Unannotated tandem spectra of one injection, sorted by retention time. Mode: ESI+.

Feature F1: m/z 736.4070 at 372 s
mass       INTENSITY
=====================
87.0474    0.08
89.0617    0.09
129.1098   0.11
141.0978   0.18
181.9988   0.08
281.0706   0.09
393.0743   0.11
430.0388   0.30
488.1725   0.09
492.2594   0.09
517.6217   0.12
527.1581   0.08
563.2394   0.09
606.6877   0.09
616.9742   0.23
618.0568   0.08
621.2940   0.08
629.7991   0.24
648.0290   0.11
679.1142   0.08
700.2043   0.13
736.3976   1.00

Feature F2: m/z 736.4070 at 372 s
mass       INTENSITY
=====================
172.0699   0.47
187.1331   0.38
243.1574   0.69
363.1431   1.00
369.9603   0.38
371.1529   0.33
474.2928   0.53
497.7544   0.31
523.6931   0.34
531.9212   0.33
552.2971   0.31
562.9007   0.31
576.5581   0.42
587.3033   0.56
587.7236   0.41
634.3483   0.34
660.0273   0.47
663.1331   0.78
673.1689   0.31
694.6794   0.36
704.4581   0.38
719.4529   0.31

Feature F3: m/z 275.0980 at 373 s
mass       INTENSITY
=====================
77.0428    0.18
91.0558    1.00
105.0315   0.67
105.0411   0.42
115.0559   0.16
123.0815   0.15
129.0742   0.43
131.0863   0.42
131.0953   0.23
141.0724   0.17
142.0728   0.17
143.0866   0.16
145.0340   0.15
145.1102   0.15
155.0844   0.37
155.0904   0.26
156.1019   0.19
187.1165   0.16
197.1133   0.14
201.1303   0.14
211.1084   0.20
258.2316   0.26

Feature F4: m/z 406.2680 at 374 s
mass       INTENSITY
=====================
83.0915    1.00
110.0402   0.52
111.0742   0.32
118.0664   0.32
170.0851   0.33
182.1073   0.32
194.0215   0.32
214.2042   0.32
233.1500   0.37
236.0940   0.48
264.0884   0.32
267.1830   0.46
271.0293   0.32
289.1928   0.30
301.1794   0.33
303.1163   0.38
315.1257   0.33
319.2242   0.30
324.1851   0.33
346.2440   0.48
377.1675   0.37
389.2356   0.92

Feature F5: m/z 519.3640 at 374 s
mass       INTENSITY
=====================
70.0691    0.78
149.1339   0.67
213.1185   0.47
217.1278   0.43
227.1357   0.57
245.0807   0.40
296.2527   0.48
305.8822   0.48
325.0979   0.52
374.7403   0.50
374.9902   0.40
389.2231   0.82
427.2203   0.57
428.1246   0.45
436.7614   0.45
455.7525   0.55
482.3466   0.75
483.1494   0.73
502.3157   0.50
503.0525   0.42
510.5381   0.45
510.7842   1.00

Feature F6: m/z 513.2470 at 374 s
mass       INTENSITY
=====================
91.0645    0.33
102.0701   0.65
182.1534   0.33
187.1275   0.35
206.1518   0.37
226.2278   0.41
284.0921   0.33
293.0515   0.38
294.9893   0.41
306.0445   0.43
311.2480   0.41
315.1417   0.33
329.1426   0.49
336.2482   0.41
346.1114   0.33
351.8087   1.00
407.1878   0.33
438.0423   0.37
453.3287   0.41
471.6555   0.46
481.8113   0.37
491.2984   0.51

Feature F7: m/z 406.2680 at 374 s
mass       INTENSITY
=====================
95.0883    0.76
101.1228   0.71
119.0845   0.40
191.1076   0.52
191.1234   1.00
201.1436   0.45
205.0900   0.59
210.1512   0.59
254.2070   0.47
257.1039   0.40
260.1299   0.41
290.0684   0.47
291.1718   0.59
300.1442   0.64
302.1641   0.45
315.1170   0.57
333.1095   0.98
339.6555   0.53
343.1924   0.43
365.2176   0.47
389.1981   0.72
399.7137   0.45

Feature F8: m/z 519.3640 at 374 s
mass       INTENSITY
=====================
112.0503   0.42
114.0956   0.35
130.0389   0.41
142.9334   0.54
164.0850   0.34
195.1694   0.38
201.2006   0.34
213.1561   0.58
290.1734   0.31
295.1516   0.31
307.1765   0.49
346.9819   0.31
418.3036   0.58
433.0638   0.34
434.1396   0.34
448.2705   0.39
469.7373   0.44
483.3542   0.56
486.2778   0.54
502.2369   0.55
515.1835   0.44
519.3593   1.00

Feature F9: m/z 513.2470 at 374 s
mass       INTENSITY
=====================
129.0862   0.22
134.0937   0.25
138.1234   0.21
149.0994   0.40
159.1063   0.74
193.1021   0.19
207.1385   0.19
224.1302   0.33
237.1847   0.33
239.0701   0.27
266.1313   0.19
280.1169   0.22
338.6956   0.43
339.0074   0.20
367.9467   0.22
375.1082   0.20
383.1525   0.31
393.1917   0.19
414.8081   0.26
472.2300   0.30
481.6962   0.27
513.2422   1.00

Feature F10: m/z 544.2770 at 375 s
mass       INTENSITY
=====================
87.0487    0.21
251.0973   0.56
259.0883   0.20
260.2198   0.32
292.1751   0.25
312.1468   0.18
320.1386   0.27
340.9853   0.38
348.0904   0.18
356.1230   0.31
363.0920   0.17
377.1166   0.23
379.0609   0.18
416.1918   0.19
439.2470   0.18
460.1432   0.37
485.0396   0.24
501.3094   0.30
526.3677   1.00
527.2519   0.18
527.2966   0.22
536.7633   0.22

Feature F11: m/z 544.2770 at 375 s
mass       INTENSITY
=====================
89.0646    0.51
155.1248   1.00
166.0847   0.37
201.1474   0.34
210.1458   0.30
227.0958   0.33
241.9414   0.37
265.1804   0.39
266.1392   0.40
269.1021   0.39
316.1631   0.39
319.0082   0.36
344.2177   0.45
360.0630   0.39
421.2045   0.34
425.9486   0.34
430.0877   0.36
438.1572   0.48
486.1082   0.39
487.5892   0.58
517.3440   0.31
536.2349   0.34

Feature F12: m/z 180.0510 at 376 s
mass       INTENSITY
=====================
56.9360    0.09
77.0342    0.10
79.9482    0.11
91.0521    0.09
93.0662    0.22
97.9484    0.20
98.9614    1.00
111.0807   0.10
114.0470   0.10
119.0905   0.09
121.0889   0.18
125.0262   0.10
135.0933   0.14
140.0507   0.12
151.0502   0.11
151.0577   0.09
152.0643   0.85
153.0709   0.21
154.0744   0.15
165.0672   0.11
178.0674   0.26

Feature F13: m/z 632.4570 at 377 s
mass       INTENSITY
=====================
132.9657   0.58
177.1078   0.33
200.0179   0.53
209.0112   0.50
209.0807   0.68
241.1592   0.43
261.1592   0.70
285.1276   0.35
323.1926   0.33
325.9541   0.33
364.1465   0.55
369.2014   0.60
382.1647   0.67
416.2392   0.35
468.8680   0.45
494.2195   0.62
516.2154   0.65
571.3041   0.43
591.2737   1.00
606.8513   0.38
614.2238   0.45
621.4944   0.38

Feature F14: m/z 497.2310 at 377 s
mass       INTENSITY
=====================
166.1185   0.24
239.0914   0.24
254.0435   0.25
278.1926   0.36
285.9300   0.38
311.0684   0.24
339.2061   0.52
376.9713   0.30
389.2043   0.25
390.9751   1.00
409.1963   0.32
417.9451   0.25
419.2306   0.49
421.1782   0.80
426.2711   0.51
444.4028   0.26
454.2435   0.27
460.8559   0.64
467.7664   0.24
468.2475   0.70
479.1921   0.45
488.2725   0.25

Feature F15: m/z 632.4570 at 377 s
mass       INTENSITY
=====================
158.0315   0.47
181.0790   0.36
232.0375   0.38
251.2200   0.56
274.9548   0.42
333.1372   0.36
358.9331   0.44
372.6918   0.47
407.1829   0.44
409.0803   0.55
413.3368   0.44
495.2762   0.47
512.3699   0.53
535.1727   0.42
552.1987   0.47
568.3292   0.56
592.0104   0.55
598.2366   0.44
603.4257   1.00
610.3662   0.38
612.9909   0.60
623.5474   0.51

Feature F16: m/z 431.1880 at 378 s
mass       INTENSITY
=====================
107.0866   0.41
179.0627   0.32
185.0931   0.30
186.1431   0.80
204.0008   0.41
204.9848   0.56
206.1121   0.30
207.0614   0.28
220.1481   0.65
232.1873   0.54
269.1177   1.00
269.1505   0.28
271.1610   0.35
291.0711   0.35
310.1433   0.44
316.1964   0.35
343.7701   0.33
349.2545   0.41
350.1859   0.64
350.2240   0.42
400.2500   0.58
414.2532   0.47

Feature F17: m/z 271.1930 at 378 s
mass       INTENSITY
=====================
81.0697    0.47
98.0724    0.33
111.0841   0.47
143.0834   0.31
149.1421   0.35
153.1146   0.31
184.1149   0.55
192.0929   0.33
194.1100   0.54
196.1261   0.62
199.1448   0.40
213.1550   0.34
215.7849   0.59
224.1435   0.45
226.1594   0.35
237.1695   0.34
240.1702   0.33
253.1831   0.47
254.1475   0.46
254.1880   1.00
254.2001   0.45
256.0707   0.48

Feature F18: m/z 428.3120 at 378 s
mass       INTENSITY
=====================
114.0975   0.12
119.0494   0.10
142.1240   0.55
152.1498   0.08
170.9964   0.12
193.1319   0.08
197.1288   0.10
224.2067   0.10
230.0401   0.07
242.2125   1.00
242.2227   0.59
243.1349   0.08
286.1884   0.07
304.1944   0.08
311.2074   0.10
339.1348   0.07
347.0833   0.11
351.7128   0.07
369.2119   0.14
383.2499   0.11
413.1845   0.09
428.3057   0.16

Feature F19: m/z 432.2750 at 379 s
mass       INTENSITY
=====================
64.9821    0.28
112.1133   0.27
121.0667   0.24
159.1201   0.28
185.1324   0.21
207.0716   1.00
228.1627   0.27
239.0847   0.21
265.1096   0.63
265.1190   0.19
265.1716   0.23
273.1848   0.33
276.2131   0.46
289.1116   0.18
299.1397   0.18
312.2762   0.36
350.2276   0.32
372.2331   0.33
375.2414   0.49
391.2557   0.34
414.2997   0.27
415.2188   0.32

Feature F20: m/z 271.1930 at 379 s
mass       INTENSITY
=====================
124.0343   0.18
142.0840   0.19
142.1548   0.19
145.0278   0.19
158.1017   0.31
161.1238   0.25
167.0353   0.25
189.1529   0.14
196.0894   0.14
197.1338   0.14
201.1488   0.15
208.0115   0.14
228.0855   0.14
229.1592   0.14
229.1780   0.14
230.1385   0.14
230.1490   0.26
236.1421   0.18
237.1500   0.16
238.1646   0.16
254.1926   1.00
269.1033   0.15

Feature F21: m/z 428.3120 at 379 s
mass       INTENSITY
=====================
125.0243   0.08
142.1216   1.00
155.0075   0.11
155.0881   0.10
170.9948   0.15
183.1194   0.14
185.0108   0.12
201.1752   0.08
234.0767   0.09
242.2045   0.38
242.2148   0.66
242.2258   0.23
242.2391   0.09
243.1432   0.12
243.2242   0.08
314.2448   0.11
347.1408   0.10
369.1686   0.13
369.1900   0.17
383.2543   0.09
411.2783   0.09
428.3138   0.08

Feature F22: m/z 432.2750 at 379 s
mass       INTENSITY
=====================
132.1032   0.57
161.1382   0.45
164.1096   0.41
167.0842   0.45
182.0816   0.40
199.1482   0.43
201.1407   1.00
214.1480   0.47
217.0451   0.70
219.1363   0.41
251.1287   0.47
265.1054   0.43
271.1145   0.74
273.0795   0.45
299.2026   0.62
307.1220   0.49
330.8174   0.49
351.1823   0.43
351.1929   0.66
354.1958   0.45
376.0007   0.62
414.2151   0.68

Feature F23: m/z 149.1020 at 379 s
mass       INTENSITY
=====================
65.0415    0.06
66.0478    0.05
69.0674    0.04
77.0386    0.30
77.0456    0.28
79.0555    1.00
80.0580    0.04
81.0685    0.09
81.0738    0.18
91.0523    0.48
92.0584    0.07
93.0708    0.27
94.0778    0.04
100.0290   0.04
105.0635   0.12
105.0741   0.23
107.0844   0.15
107.0911   0.08
108.0929   0.07
117.0745   0.05
121.1008   0.06
147.1192   0.05

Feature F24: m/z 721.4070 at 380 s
mass       INTENSITY
=====================
155.0464   0.01
176.8026   0.01
273.0760   0.01
273.0911   0.01
353.2217   0.01
353.2332   0.01
373.1664   0.01
389.1548   0.01
390.1669   0.01
391.1634   0.06
391.1816   0.13
392.1709   0.01
392.1855   0.01
392.2000   0.01
529.2543   0.01
721.4175   1.00

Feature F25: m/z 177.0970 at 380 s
mass       INTENSITY
=====================
77.0396    0.27
79.0548    0.30
81.0690    0.12
81.0743    0.12
91.0512    0.39
91.0566    1.00
93.0690    0.28
105.0701   0.32
105.0777   0.16
107.0837   0.19
116.0646   0.15
117.0663   0.17
117.0732   0.13
118.0785   0.17
129.0774   0.16
131.0860   0.52
131.0933   0.23
132.0944   0.18
133.0975   0.16
147.0760   0.13
159.1112   0.21
159.1210   0.22

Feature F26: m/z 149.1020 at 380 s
mass       INTENSITY
=====================
51.0244    0.04
53.0421    0.02
65.0343    0.02
65.0422    0.03
67.0519    0.05
77.0396    0.36
77.0482    0.07
79.0560    0.40
81.0678    0.10
81.0745    0.12
91.0556    1.00
92.0622    0.08
93.0674    0.13
93.0731    0.15
104.0571   0.02
105.0678   0.09
106.0766   0.03
107.0840   0.10
107.0917   0.02
108.0886   0.03

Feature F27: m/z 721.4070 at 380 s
mass       INTENSITY
=====================
271.0633   0.01
273.0720   0.01
273.0912   0.01
274.0568   0.01
291.0653   0.01
370.2050   0.01
373.1572   0.01
373.1750   0.02
389.1624   0.02
390.1691   0.02
391.1577   0.04
391.1693   0.08
391.1887   0.14
392.1685   0.02
392.1837   0.01
392.1970   0.01
475.9282   0.01
721.4175   1.00

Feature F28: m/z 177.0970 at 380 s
mass       INTENSITY
=====================
67.0591    0.07
77.0402    0.28
79.0549    0.20
81.0674    0.07
81.0720    0.15
91.0540    1.00
93.0688    0.11
93.0775    0.10
95.0909    0.07
105.0674   0.31
105.0730   0.16
115.0561   0.12
117.0699   0.37
118.0722   0.06
121.0622   0.06
129.0666   0.11
131.0846   0.43
131.0925   0.10
133.1007   0.08
147.0857   0.06
149.0960   0.12
159.1204   0.06

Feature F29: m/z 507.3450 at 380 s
mass       INTENSITY
=====================
95.0874    0.28
119.0851   0.33
131.0880   0.24
151.1115   0.28
197.1390   0.18
277.2157   0.18
325.2450   0.24
341.2485   0.18
355.2611   0.22
357.2380   0.19
373.2679   0.25
375.2577   0.49
435.3347   0.31
436.3343   0.18
453.3245   0.20
453.3456   0.50
454.3429   0.22
471.3471   1.00
472.3598   0.25
489.3515   0.55
489.3723   0.36
490.3603   0.37

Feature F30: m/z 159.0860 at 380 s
mass       INTENSITY
=====================
77.0349    0.05
77.0438    0.12
79.0515    0.07
79.0580    0.05
91.0539    0.64
92.0556    0.04
92.0628    0.04
105.0701   0.29
115.0551   0.67
116.0623   0.26
117.0653   0.40
117.0717   1.00
118.0726   0.11
118.0794   0.11
127.0573   0.06
128.0619   0.19
129.0710   0.73
129.0783   0.19
130.0773   0.10
131.0869   0.55
143.0872   0.05
144.0925   0.10

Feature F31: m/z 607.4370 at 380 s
mass       INTENSITY
=====================
135.1141   0.28
161.1371   0.40
163.1127   0.32
189.1673   0.34
238.9564   0.29
277.2175   1.00
287.2418   0.43
293.2111   0.38
295.2277   0.32
307.2232   0.32
343.1691   0.28
405.3307   0.40
441.3374   0.45
457.3355   0.40
459.3429   0.28
475.3412   0.89
536.4216   0.34
553.4371   0.30
572.4567   0.34
589.4444   0.70
590.4467   0.28
607.4439   0.51

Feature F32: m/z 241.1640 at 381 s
mass       INTENSITY
=====================
91.0510    0.43
91.0573    0.89
117.0719   0.14
129.0636   0.19
129.0726   0.46
131.0849   0.10
142.0759   0.09
143.0883   0.54
145.1077   0.18
159.1180   0.14
171.1092   0.27
171.1173   0.23
171.1245   0.17
185.1211   0.41
185.1357   0.17
198.1292   0.11
199.1390   1.00
199.1512   0.14
208.1149   0.10
213.1428   0.15
213.1532   0.17
224.1282   0.10

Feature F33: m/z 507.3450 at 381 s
mass       INTENSITY
=====================
93.0703    0.15
95.0877    0.20
119.0845   0.17
135.1243   0.20
159.1206   0.17
165.1273   0.18
177.1307   0.15
209.1411   0.18
303.2341   0.22
309.2271   0.14
319.2256   0.15
339.2316   0.28
341.2500   0.36
355.2676   0.17
357.2591   0.20
375.2508   0.30
375.2650   0.18
435.3298   0.15
453.3399   0.53
471.3516   0.53
489.3582   1.00
490.3617   0.28

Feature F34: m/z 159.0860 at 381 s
mass       INTENSITY
=====================
77.0402    0.12
79.0555    0.20
91.0549    1.00
92.0593    0.11
103.0545   0.18
105.0697   0.08
105.0778   0.15
115.0515   0.49
115.0602   0.60
116.0622   0.15
116.0690   0.07
117.0708   0.88
118.0720   0.10
118.0781   0.26
119.0811   0.07
128.0627   0.17
129.0703   0.76
130.0794   0.24
131.0870   0.78
132.0930   0.07
141.0730   0.06
144.0912   0.15

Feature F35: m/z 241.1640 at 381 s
mass       INTENSITY
=====================
91.0530    0.89
115.0617   0.24
117.0712   0.17
119.0881   0.20
129.0670   0.15
129.0775   0.22
131.0849   0.42
143.0797   0.35
143.0904   0.53
171.0987   0.22
171.1171   0.28
174.1442   0.16
183.1110   0.20
184.1144   0.43
185.1345   0.30
186.1357   0.21
198.1277   0.19
199.1338   1.00
199.1455   0.19
212.1408   0.54
213.1539   0.16
227.1665   0.15

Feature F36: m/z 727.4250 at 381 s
mass       INTENSITY
=====================
278.1728   0.12
319.2064   0.12
335.2008   0.08
337.2063   0.10
353.2144   0.11
353.2424   0.18
355.2232   0.28
375.2149   1.00
391.1847   0.08
444.1732   0.09
522.7969   0.07
589.3237   0.11
609.1714   0.14
609.1958   0.25
609.2215   0.13
610.1979   0.21
611.1967   0.08
673.2604   0.06
677.0931   0.08
692.2618   0.06
710.4135   0.08
727.4197   0.52

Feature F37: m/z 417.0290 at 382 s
mass       INTENSITY
=====================
72.0821    0.09
125.0653   0.28
149.0231   0.13
149.0327   0.09
171.0061   1.00
176.1416   0.12
194.1081   0.11
207.0720   0.09
208.0787   0.09
229.0365   0.29
229.0523   0.52
229.0636   0.09
286.1772   0.08
314.1798   0.13
318.1549   0.25
335.2354   0.08
344.3138   0.10
360.0744   0.11
365.1928   0.09
371.1912   0.14
399.3068   0.19
400.3214   0.09

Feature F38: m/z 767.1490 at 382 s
mass       INTENSITY
=====================
229.0524   0.03
299.6945   0.03
395.0747   1.00
396.0701   0.09
396.0861   0.07
751.1216   0.03
767.1478   0.14

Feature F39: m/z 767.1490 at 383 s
mass       INTENSITY
=====================
183.1535   0.07
207.0645   0.20
245.1456   0.06
299.9977   0.07
311.0769   0.10
375.6681   0.38
395.0630   0.54
395.0813   1.00
445.2598   0.10
471.1035   0.09
490.4582   0.12
515.2371   0.08
543.0670   0.17
572.8529   0.09
581.7487   0.06
590.4721   0.07
602.1789   0.06
640.9156   0.11
661.3546   0.07
733.4683   0.12
750.2968   0.11
767.1568   0.30

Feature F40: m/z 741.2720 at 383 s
mass       INTENSITY
=====================
184.1059   0.04
369.1851   0.43
369.2015   1.00
370.1902   0.07
370.2083   0.05
410.1771   0.04
449.6644   0.05
451.9603   0.04
506.8045   0.04
511.6107   0.07
521.1733   0.05
522.2545   0.04
531.2295   0.05
547.4734   0.04
624.1203   0.04
637.4337   0.08
644.4589   0.04
698.2457   0.04
705.3231   0.05
709.8619   0.06
719.7129   0.04
733.7750   0.04

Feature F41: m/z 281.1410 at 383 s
mass       INTENSITY
=====================
67.0582    0.82
103.0282   0.38
110.0710   0.54
134.0957   0.76
134.1035   0.46
138.9821   0.37
139.1296   0.66
169.1344   0.40
181.0473   0.50
185.1372   0.34
198.1001   0.49
202.0584   0.76
211.1353   0.51
213.1517   0.44
222.1344   0.41
223.1160   0.93
240.1432   0.34
241.0850   0.38
251.1630   0.49
264.1815   1.00
264.1978   0.37
266.0635   0.50

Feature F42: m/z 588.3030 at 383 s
mass       INTENSITY
=====================
227.1374   0.45
251.1778   0.53
259.1046   0.45
262.0439   0.47
289.9800   0.45
291.1223   0.38
305.1021   0.38
305.1945   0.66
310.2176   0.38
315.1605   0.57
321.1809   0.43
345.0357   0.41
346.7480   0.41
377.1750   0.57
408.1905   0.43
417.0899   0.40
427.0280   1.00
444.9435   0.47
479.9807   0.40
497.2892   0.48
543.2899   1.00
571.2361   0.41

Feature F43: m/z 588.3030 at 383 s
mass       INTENSITY
=====================
121.1018   0.07
181.0905   0.07
224.0310   0.08
231.0868   0.06
257.1696   0.07
274.1570   0.08
285.0194   0.06
288.1474   0.06
313.1428   0.08
337.6854   0.07
345.7683   0.08
354.1714   0.06
371.0675   0.07
383.0934   0.06
426.1987   0.10
437.8776   0.19
453.2422   0.07
489.2018   0.14
493.2210   0.06
494.5301   0.06
549.2357   0.13
588.3067   1.00

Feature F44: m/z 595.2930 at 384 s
mass       INTENSITY
=====================
97.0609    0.48
129.0628   0.57
171.0628   0.52
204.1729   0.61
227.0839   0.46
284.1793   0.48
316.0677   0.72
336.2368   0.46
350.1337   0.57
351.2163   0.87
361.6580   0.67
387.6713   0.89
394.1759   0.54
406.2888   0.94
456.7602   0.78
504.3370   0.61
531.4308   0.52
550.2618   0.52
550.3337   0.52
578.3658   1.00
583.5620   0.52
587.7880   0.61

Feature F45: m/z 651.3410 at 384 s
mass       INTENSITY
=====================
188.1228   0.59
209.2165   0.43
254.1451   0.43
287.1471   0.39
335.1756   0.49
400.0259   1.00
400.1169   0.63
439.1897   0.51
453.9275   0.43
475.0084   0.47
491.5519   0.51
493.2119   0.49
522.0651   0.76
529.2631   0.53
553.3008   0.49
571.0535   0.47
583.4285   0.45
588.4108   0.45
591.4951   0.41
613.5482   0.41
622.8723   0.65
633.2797   0.41

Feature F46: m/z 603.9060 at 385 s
mass       INTENSITY
=====================
225.0726   0.43
227.9608   0.77
253.1302   0.33
285.1187   0.36
303.0819   0.36
315.0799   1.00
332.1859   0.33
337.2062   0.34
338.2302   0.40
367.1585   0.34
387.1521   0.34
396.4474   0.36
443.2557   0.34
461.1443   0.49
466.2570   0.37
479.7647   0.34
491.8386   0.41
495.9969   0.43
498.2902   0.34
569.3131   0.37
578.4058   0.40
585.2895   0.41

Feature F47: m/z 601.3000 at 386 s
mass       INTENSITY
=====================
116.8757   1.00
172.0650   0.32
179.1017   0.58
281.1228   0.59
302.0843   0.28
338.1994   0.35
340.1404   0.67
348.1306   0.29
359.7701   0.29
369.2070   0.35
370.1032   0.38
379.1360   0.28
440.1601   0.76
452.5266   0.31
467.2396   0.36
472.7130   0.42
496.2116   0.32
505.3080   0.50
519.2589   0.36
562.9753   0.67
579.2944   0.41
590.8726   0.42

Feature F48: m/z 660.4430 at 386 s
mass       INTENSITY
=====================
155.0307   0.40
188.0829   0.34
243.1472   0.27
249.1918   0.49
337.0218   0.27
341.2168   0.37
380.2029   0.27
381.2240   0.53
404.9668   0.38
409.2237   0.27
418.6922   0.34
465.2703   0.36
518.7053   0.29
521.5342   0.47
534.2839   0.38
562.8106   1.00
566.3478   0.29
569.2892   0.36
586.8401   0.52
600.2658   0.92
625.1143   0.34
655.4374   0.34

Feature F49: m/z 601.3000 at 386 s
mass       INTENSITY
=====================
133.0893   0.35
141.0043   0.31
194.0538   0.34
254.0598   0.32
271.1228   0.38
272.1556   0.31
294.1777   0.51
391.7338   0.40
413.2194   0.34
430.8462   0.37
447.3116   0.35
449.6948   0.42
451.1321   0.37
478.0951   1.00
478.9540   0.37
490.2443   0.51
498.3561   0.52
538.0775   0.51
541.9946   0.38
564.0826   0.37
571.3267   0.57
585.3391   0.58

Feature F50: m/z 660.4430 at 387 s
mass       INTENSITY
=====================
145.0952   0.36
151.0507   0.41
241.0118   0.29
282.2905   0.43
468.2120   0.41
481.1971   0.55
486.1345   0.41
573.0906   0.70
590.9296   0.30
593.3493   0.30
600.2955   1.00
602.1279   0.39
603.6522   0.36
615.4562   0.74
615.7156   0.38
616.4319   0.36
625.2728   0.38
643.3365   0.38
643.3861   0.36
644.2523   0.30
652.8619   0.32
660.4389   0.98

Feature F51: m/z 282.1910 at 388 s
mass       INTENSITY
=====================
100.0406   1.00
101.0426   0.33
105.0669   0.10
109.1024   0.12
119.0951   0.19
144.0903   0.15
153.9139   0.11
173.1168   0.11
182.1158   0.17
183.1236   0.26
200.1246   0.15
201.1449   0.17
205.0923   0.23
210.1326   0.12
211.1428   0.15
222.1258   0.16
236.1444   0.11
241.1842   0.29
253.7832   0.14
255.1501   0.10
264.1806   0.22
282.1883   0.24

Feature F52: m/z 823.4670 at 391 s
mass       INTENSITY
=====================
140.0768   0.26
296.0155   0.27
443.2079   0.36
462.2880   0.31
523.9075   0.25
553.6346   0.36
559.0058   0.31
621.2225   0.23
653.7553   0.78
663.2467   0.31
695.6947   0.36
741.9659   0.31
743.1536   0.43
755.1710   1.00
758.1691   0.29
765.3224   0.77
766.7042   0.42
767.5671   0.29
770.9399   0.32
797.3015   0.23
815.4565   0.39
816.3748   0.25

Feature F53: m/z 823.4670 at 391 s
mass       INTENSITY
=====================
325.1967   0.03
379.0245   0.02
405.0485   0.03
470.7958   0.03
490.8188   0.04
493.2144   0.02
544.7362   0.03
592.7364   0.02
620.8066   0.02
705.2128   0.02
726.0175   0.02
730.4623   0.05
752.3161   0.02
758.3494   0.02
766.0185   0.03
766.6782   0.02
776.2631   0.02
802.9199   0.02
805.3021   0.03
815.3598   0.03
821.5320   0.02
823.4670   1.00

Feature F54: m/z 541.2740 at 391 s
mass       INTENSITY
=====================
114.0892   0.09
149.0213   0.18
203.9983   0.17
207.0620   0.13
208.1323   0.11
219.1469   0.10
265.1080   0.83
266.1074   0.09
266.1204   0.13
269.0625   0.09
277.0748   0.36
295.1208   0.16
335.0984   0.10
335.1091   0.11
346.1435   0.13
365.6780   0.11
385.2342   0.13
388.6645   0.43
429.2069   0.11
495.2898   0.17
524.1906   0.10
541.2735   1.00

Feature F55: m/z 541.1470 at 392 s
mass       INTENSITY
=====================
111.0820   0.25
136.1132   0.21
149.0256   1.00
207.0645   0.72
235.1151   0.20
240.0872   0.24
265.0969   0.38
265.1095   0.84
277.0849   0.28
295.1124   0.30
308.8839   0.21
317.1023   0.98
366.1935   0.35
376.1515   0.21
382.1979   0.38
434.1993   0.34
440.7385   0.22
442.8139   0.20
471.0255   0.28
485.6939   0.21
518.2624   0.26
535.7035   0.33

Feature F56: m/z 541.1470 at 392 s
mass       INTENSITY
=====================
87.0368    0.36
107.0866   0.74
149.0528   0.38
207.0668   1.00
226.1126   0.43
240.0811   0.95
265.1048   0.74
265.1164   0.66
283.8017   0.48
295.1186   0.51
299.1480   0.39
307.1596   0.39
326.1420   0.38
331.1640   0.46
366.9352   0.74
425.3429   0.54
460.9783   0.39
463.3365   0.62
468.2632   0.70
468.8437   0.41
469.2681   0.41
524.2132   0.44

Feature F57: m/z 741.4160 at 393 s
mass       INTENSITY
=====================
86.0980    0.32
341.8137   0.47
356.0633   0.31
357.1182   0.34
360.1041   0.41
403.1308   0.28
413.1761   0.48
450.2317   0.34
452.0605   0.28
478.8677   0.28
500.8133   0.39
511.9216   0.38
520.0478   0.28
536.0760   0.28
546.2902   0.48
568.2056   0.51
611.1142   0.34
618.9629   0.69
629.0073   1.00
662.4594   0.51
681.2781   0.32
692.3187   0.42

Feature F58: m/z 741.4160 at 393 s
mass       INTENSITY
=====================
123.9452   0.02
144.1068   0.02
228.9354   0.03
256.1625   0.02
292.2148   0.03
414.1957   0.03
432.1609   0.02
451.1973   0.02
452.2484   0.03
544.4792   0.02
548.9504   0.02
586.1650   0.02
595.2640   0.02
599.3400   0.02
604.8679   0.02
615.9506   0.03
634.9355   0.02
641.9924   0.02
648.1972   0.02
706.2011   0.03
719.8259   0.02
741.4236   1.00

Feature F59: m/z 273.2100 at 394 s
mass       INTENSITY
=====================
93.9948    0.31
99.0833    0.22
107.0871   0.16
121.0887   0.33
127.0554   0.15
128.9476   0.17
133.0533   0.13
146.9288   0.28
170.0587   0.19
172.9375   0.27
187.1504   0.13
189.1827   0.23
216.1765   0.24
217.1748   0.21
229.1907   0.38
230.0645   0.14
230.1549   0.13
244.2013   0.24
245.1154   0.13
256.1992   0.17
256.2119   1.00
259.0959   0.13

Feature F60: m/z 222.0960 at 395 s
mass       INTENSITY
=====================
79.0534    0.35
83.0920    0.33
95.9740    0.22
97.9682    0.23
104.0520   0.56
108.0802   0.27
109.0668   0.27
117.0725   0.42
124.0250   0.25
125.0959   0.49
139.9719   1.00
159.0729   0.82
162.9797   0.23
166.0699   0.24
178.0795   0.46
206.0944   0.43
206.1043   0.78
206.1176   0.25
207.1017   0.57
207.1119   0.70
208.0990   0.51
208.1200   0.40

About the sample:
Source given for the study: cover crops
Preparation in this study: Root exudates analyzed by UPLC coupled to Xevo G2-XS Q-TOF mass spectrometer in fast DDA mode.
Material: root exudate
Dataset: CoverCrop RootExudates LCMS/MS DDA
Repository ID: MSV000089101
